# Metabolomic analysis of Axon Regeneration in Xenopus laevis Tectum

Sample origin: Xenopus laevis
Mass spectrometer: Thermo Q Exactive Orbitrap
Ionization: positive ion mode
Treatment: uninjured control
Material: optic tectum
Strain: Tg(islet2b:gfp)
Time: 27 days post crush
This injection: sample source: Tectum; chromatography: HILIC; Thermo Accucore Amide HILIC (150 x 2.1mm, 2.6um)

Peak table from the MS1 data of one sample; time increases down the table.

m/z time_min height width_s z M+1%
328.232 0.36 5.4e5 3 1 15
233.200 0.36 5.4e5 4 1 14
261.130 0.36 5.1e5 3 - -
217.104 0.36 5.1e5 4 - -
105.110 0.36 5.0e5 4 - -
202.180 0.36 4.5e5 3 - -
153.138 0.36 4.4e5 3 - -
115.123 0.36 3.9e5 3 - -
97.076 0.36 3.8e5 3 - -
205.079 0.36 3.7e5 3 - -
313.197 0.36 3.5e5 3 - -
81.045 0.36 3.5e5 4 - -
393.208 0.36 3.4e5 3 1 21
126.128 0.36 3.1e5 3 - -
372.258 0.36 2.8e5 3 - -
326.253 0.36 2.7e5 4 1 12
146.980 0.36 2.7e5 3 - -
155.154 0.36 2.4e5 3 - -
316.211 0.36 2.4e5 3 - -
277.113 0.36 2.4e5 3 1 14
101.108 0.36 2.2e5 3 - -
537.338 0.36 2.2e5 3 1 27
416.284 0.36 2.1e5 3 - -
354.284 0.36 1.9e5 4 - -
516.388 0.36 1.9e5 3 1 30
587.273 0.36 1.8e5 4 - -
550.349 0.36 1.7e5 4 1 27
365.156 0.36 1.6e5 4 - -
337.239 0.36 1.6e5 5 - -
597.338 0.36 1.6e5 4 - -
571.299 0.36 1.6e5 3 1 36
631.299 0.36 1.5e5 4 - -
284.338 0.36 1.5e5 5 - -
150.127 0.36 1.5e5 3 - -
285.327 0.36 1.5e5 3 - -
102.055 0.36 1.5e5 3 - -
409.182 0.36 1.4e5 4 - -
239.148 0.36 1.4e5 4 - -
321.130 0.36 1.4e5 4 - -
129.138 0.36 1.3e5 3 - -
